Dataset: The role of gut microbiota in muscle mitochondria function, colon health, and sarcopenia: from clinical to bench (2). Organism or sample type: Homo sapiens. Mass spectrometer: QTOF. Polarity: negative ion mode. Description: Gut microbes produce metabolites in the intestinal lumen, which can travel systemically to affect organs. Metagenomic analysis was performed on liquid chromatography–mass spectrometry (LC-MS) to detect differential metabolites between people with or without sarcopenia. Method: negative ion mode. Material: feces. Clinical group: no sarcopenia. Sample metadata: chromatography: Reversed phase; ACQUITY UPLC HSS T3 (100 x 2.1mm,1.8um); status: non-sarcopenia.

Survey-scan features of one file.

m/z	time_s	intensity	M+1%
224.061	287	3.5e2	-
253.827	288	3.3e2	-
417.157	288	6.6e2	-
437.090	288	6.5e2	-
165.056	288	5.9e2	-
215.071	289	3.2e2	-
619.311	289	7.6e2	-
255.114	289	5.5e2	-
222.834	289	5.3e2	-
103.920	289	2.7e2	-
194.956	290	4.1e2	-
184.880	290	3.1e2	-
443.256	291	1.1e3	-
470.274	291	5.6e2	-
387.184	291	1.0e3	-
445.189	291	9.9e2	-
246.074	291	4.0e2	-
203.886	291	3.8e2	-
661.285	291	3.8e2	-
134.895	292	3.5e2	-
261.076	292	5.3e2	-
268.953	292	3.2e2	-
261.813	292	3.0e2	-
313.108	292	2.9e2	-
181.839	293	3.2e2	-
295.154	293	2.9e2	-
317.113	294	4.4e2	-
232.059	294	3.1e2	-
493.149	294	7.3e2	-
187.861	294	3.4e2	-
138.019	295	1.1e3	-
337.120	295	9.6e2	-
255.150	296	8.0e2	-
287.176	296	5.4e2	-
339.117	296	4.6e2	-
463.981	296	4.5e2	-
461.984	296	4.4e2	-
331.165	296	5.2e2	-
426.188	296	3.7e2	-
173.013	297	4.0e2	-
166.834	297	2.8e2	-
234.113	297	8.4e2	-
187.134	297	3.1e2	-
253.050	298	6.7e2	-
321.043	298	4.9e2	-
223.841	299	9.6e2	-
191.035	299	4.9e2	-
143.991	299	2.7e2	-
413.199	300	7.5e2	-
255.065	300	3.9e2	-
162.807	300	3.8e2	-
390.082	301	9.8e2	-
343.085	301	7.6e2	-
327.086	301	6.9e2	-
163.040	301	4.9e2	-
245.895	301	3.9e2	-
565.322	301	3.6e2	-
407.279	302	9.3e2	-
387.110	302	5.3e2	-
396.119	302	1.0e3	-
414.128	302	5.9e2	-
493.149	302	5.9e2	-
349.119	302	4.8e2	-
556.143	303	4.3e2	-
187.860	304	2.5e2	-
383.152	305	6.0e2	-
217.851	305	5.9e2	-
252.573	305	3.6e2	-
143.991	305	2.4e2	-
203.832	306	8.6e2	-
241.144	306	4.2e2	-
247.155	306	4.0e2	-
453.085	307	4.7e2	-
390.082	307	4.2e2	-
168.914	307	3.0e2	-
327.087	307	3.6e2	-
203.886	307	3.1e2	-
610.357	308	3.7e2	-
218.006	308	3.5e2	-
430.242	308	3.3e2	-
427.269	308	1.2e3	-
403.225	308	5.9e2	-
166.866	308	5.6e2	-
222.836	308	4.4e2	-
184.879	308	3.6e2	-
390.058	309	6.6e2	-
349.084	309	5.4e2	-
447.205	310	6.4e2	-
254.948	310	4.4e2	-
427.099	310	3.2e2	-
268.953	310	3.0e2	-
395.210	311	1.0e3	-
92.929	311	2.9e2	-
487.236	311	2.9e2	-
224.062	311	4.8e2	-
122.894	312	3.0e2	-
399.184	312	7.3e2	-
127.113	312	5.8e2	-
243.160	312	4.6e2	-
197.930	312	2.9e2	-
